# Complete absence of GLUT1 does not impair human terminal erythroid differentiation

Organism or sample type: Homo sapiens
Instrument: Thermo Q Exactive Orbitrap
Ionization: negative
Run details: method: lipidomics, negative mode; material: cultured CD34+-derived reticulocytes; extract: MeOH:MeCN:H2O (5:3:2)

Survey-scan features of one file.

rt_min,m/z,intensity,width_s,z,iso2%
3.54,651.5210,8.1e4,2,-,-
3.54,878.5025,5.6e4,2,-,-
3.54,626.5287,5.1e4,2,-,-
3.54,921.7095,3.6e4,2,-,-
3.55,676.5892,2.1e5,3,1,-
3.55,653.5486,1.7e5,3,1,-
3.55,650.5733,1.6e5,3,1,-
3.55,705.6769,6.6e4,2,-,-
3.55,767.5789,5.7e4,5,-,-
3.55,950.6855,3.9e4,3,-,-
3.55,680.4790,2.7e4,11,-,-
3.56,846.6786,1.7e5,4,-,-
3.56,792.5815,8.9e4,8,1,-
3.56,652.5452,7.9e4,2,-,-
3.56,822.6040,6.7e4,3,-,-
3.56,271.9408,4.7e4,18,-,-
3.56,161.0446,2.3e4,27,-,-
3.56,804.5898,1.9e5,3,1,-
3.56,971.6538,8.7e4,3,1,-
3.56,191.9833,7.5e4,78,-,-
3.56,911.6502,6.7e4,3,-,-
3.56,956.6670,6.3e4,3,1,-
3.56,929.6522,6.3e4,4,-,-
3.56,1048.6540,6.1e4,3,-,-
3.56,959.6443,4.8e4,3,-,-
3.56,932.6242,4.6e4,3,-,-
3.56,168.1022,3.3e4,26,-,-
3.56,317.9767,2.8e4,11,-,-
3.56,151.0867,2.5e4,41,-,-
3.57,821.5676,1.6e5,17,-,-
3.57,934.6919,1.6e5,2,1,-
3.57,642.5815,1.6e5,3,1,-
3.57,675.6667,9.9e4,4,1,-
3.57,493.4995,6.8e4,4,-,-
3.57,869.5672,2.9e4,14,-,-
3.57,226.1448,2.8e4,18,-,-
3.57,172.0971,2.3e4,5,-,-
3.58,900.6814,1.6e5,3,1,23
3.58,796.5491,4.6e4,17,-,-
3.58,792.5310,3.5e4,16,-,-
3.58,717.5286,2.5e4,13,-,-
3.59,728.6209,1.7e5,2,1,-
3.59,731.5960,1.5e5,2,1,-
3.59,884.6711,1.2e5,6,1,-
3.59,423.4212,8.3e4,3,-,-
3.59,926.6876,8.2e4,2,1,-
3.59,236.9918,3.2e4,15,-,-
3.59,887.6503,2.7e4,2,-,-
3.59,786.5082,2.4e4,8,-,-
3.60,845.6100,4.9e4,7,-,-
3.60,653.5370,4.3e4,2,-,-
3.60,872.5877,4.1e4,16,-,-
3.60,765.6266,3.0e4,3,-,-
3.60,738.5406,2.3e4,7,-,-
3.60,806.6077,7.5e4,5,1,-
3.60,211.9191,2.8e4,12,-,-
3.60,337.2369,2.5e4,16,-,-
3.60,417.3228,2.4e4,33,-,-
3.60,188.1286,2.1e4,3,-,-
3.61,507.5150,5.2e4,4,-,-
3.61,829.5353,2.7e4,16,-,-
3.61,141.0659,2.1e4,10,-,-
3.61,675.1873,2.1e4,4,-,-
3.62,871.5837,7.9e4,17,-,-
3.62,817.5364,5.6e4,15,1,-
3.62,846.5679,3.6e4,17,1,-
3.62,143.9904,2.9e4,12,-,-
3.62,873.5973,2.2e4,9,-,-
3.62,678.6051,2.1e5,3,1,-
3.62,644.5988,1.8e5,3,1,-
3.62,794.5471,9.8e4,16,1,-
3.62,936.7077,8.9e4,3,1,-
3.62,654.5613,8.1e4,3,1,-
3.62,690.6060,4.5e4,4,1,-
3.62,747.7246,4.5e4,3,-,-
3.62,939.6809,2.8e4,2,-,-
3.62,618.5831,2.7e4,2,-,-
3.62,223.1449,2.6e4,41,-,-
3.63,733.6115,1.9e5,3,1,-
3.63,706.5920,7.9e4,2,-,-
3.63,819.5513,7.7e4,17,1,-
3.63,220.9957,2.4e4,12,-,-
3.63,421.1873,2.2e4,26,-,-
3.63,823.4880,2.1e4,5,-,-
3.64,843.5517,1.6e5,19,1,-
3.64,816.5330,1.0e5,17,-,-
3.64,878.6779,7.2e4,3,1,-
3.64,877.6747,6.7e4,3,-,-
3.64,238.9481,4.4e4,21,-,-
3.64,239.9457,2.2e4,16,-,-
3.64,219.8753,2.2e4,14,-,-
3.64,851.5191,2.2e4,8,-,-
3.65,717.7139,7.2e4,4,1,-
3.65,804.6140,3.2e4,13,-,-
3.65,653.4600,2.3e4,7,-,-
3.65,258.9008,2.3e4,6,-,-
3.65,234.1581,1.8e4,5,-,-
3.66,655.5527,8.7e4,2,1,-
3.66,682.5930,4.5e4,3,1,-
3.66,710.6146,4.4e4,3,-,-
3.66,801.5049,3.3e4,17,-,-
3.66,246.8954,2.6e4,26,-,-
3.66,791.5412,2.2e4,10,-,-
3.66,849.5976,2.0e4,5,-,-
3.66,231.9435,2.0e4,11,-,-
3.66,179.9548,1.8e4,3,-,-
3.67,451.4526,6.1e4,5,1,-
3.67,535.5465,5.2e4,4,-,-
3.67,707.6398,5.1e4,3,-,-
3.67,240.9248,3.0e4,36,-,-
3.68,244.8969,4.6e4,17,-,-
3.68,171.8845,2.8e4,22,-,-
3.68,735.6230,2.6e4,4,-,-
3.68,275.1504,2.0e4,8,-,-
3.68,208.9498,8.8e4,63,-,-
3.68,549.5623,4.6e4,6,1,-
3.68,789.7712,3.8e4,4,-,-
3.68,732.6502,3.7e4,5,-,-
3.68,255.1604,1.8e4,3,-,-
3.68,228.1239,1.8e4,5,-,-
3.69,297.2801,2.3e4,30,-,-
3.69,245.9031,2.0e4,14,-,-
3.69,197.0815,1.9e4,6,-,-
3.70,1173.7615,7.3e4,3,2,-
3.70,283.1665,2.2e4,6,-,-
3.71,817.6504,3.7e4,2,-,-
3.71,465.4680,2.9e4,3,-,-
3.71,145.8644,2.9e4,11,-,-
3.71,243.8944,2.8e4,6,-,-
3.71,411.3484,1.9e4,10,-,-
3.71,683.5841,7.8e4,2,1,-
3.71,759.7611,6.4e4,4,1,-
3.72,173.0924,2.3e4,36,-,-
3.72,643.5763,1.8e4,2,-,-
3.73,615.1706,2.3e4,21,-,-
3.73,221.9709,2.3e4,26,-,-
3.73,159.0654,1.9e4,10,-,-
3.73,145.0860,2.0e4,10,-,-
3.73,1159.1693,1.9e4,3,-,-
3.74,479.4839,4.2e4,2,-,-
3.74,285.2711,2.4e4,68,-,-
3.74,170.0815,2.1e4,20,-,-
3.75,577.5937,4.3e4,4,-,-
3.75,831.8184,2.9e4,3,1,-
3.75,231.1349,2.3e4,29,-,-
3.75,225.1132,2.2e4,4,-,-
3.75,158.0814,2.2e4,32,-,-
3.75,195.1134,2.0e4,5,-,-
3.75,797.5510,2.0e4,6,-,-
3.75,186.1130,1.9e4,5,-,-
3.75,298.2472,1.7e4,3,-,-
3.75,591.6093,4.1e4,5,1,-
3.75,226.9944,1.9e4,4,-,-
3.76,782.5470,2.5e4,10,-,-
3.76,687.5789,1.9e4,8,-,-
3.76,131.0703,1.9e4,28,-,-
3.76,301.1663,1.7e4,2,-,-
3.77,702.5439,2.3e4,9,-,-
3.77,343.1774,1.9e4,27,-,-
3.77,148.0758,1.8e4,6,-,-
3.77,175.9618,1.8e4,6,-,-
3.77,493.4998,1.7e4,3,-,-
3.77,801.8083,5.4e4,4,1,-
3.77,155.0817,1.7e4,3,-,-
3.78,371.0665,1.7e4,4,-,-
3.79,873.8659,2.4e4,3,-,-
3.79,706.5732,2.1e4,9,-,-
3.79,403.0007,1.9e4,5,-,-
3.79,188.1287,1.7e4,10,-,-
3.80,677.5508,1.3e5,14,-,-
3.80,641.5732,1.2e5,15,-,-
3.80,679.5487,6.0e4,16,-,-
3.80,269.1510,2.6e4,29,-,-
3.80,507.5151,2.2e4,3,-,-
3.80,127.0501,1.8e4,15,-,-
3.81,704.5698,1.3e5,22,-,-
3.81,704.5988,2.7e4,9,-,-
3.81,152.0708,2.1e4,36,-,-
3.81,1027.1644,2.1e4,10,-,-
3.81,761.5591,4.5e4,9,1,-
3.81,633.6563,3.7e4,4,-,-
3.81,243.8944,1.9e4,4,-,-
3.82,619.6406,3.8e4,4,1,-
3.82,189.9790,2.4e4,41,-,-
3.82,376.1853,2.1e4,29,-,-
3.82,643.5764,1.9e4,4,-,-
3.83,843.8550,3.6e4,5,-,-
3.83,680.5506,3.0e4,12,-,-
3.84,145.8644,3.4e4,6,-,-
3.84,743.1405,2.1e4,19,-,-
3.84,875.1469,1.7e4,2,-,-
3.85,237.0915,3.3e4,67,-,-
3.85,848.6690,2.0e4,5,-,-
3.85,154.0500,1.8e4,10,-,-
3.85,288.1821,1.7e4,3,-,-
3.85,197.0927,1.9e4,18,-,-
3.85,126.0549,1.9e4,25,-,-
3.85,283.1665,1.7e4,5,-,-
3.85,180.1023,1.7e4,7,-,-
3.86,1159.1709,1.7e4,5,-,-
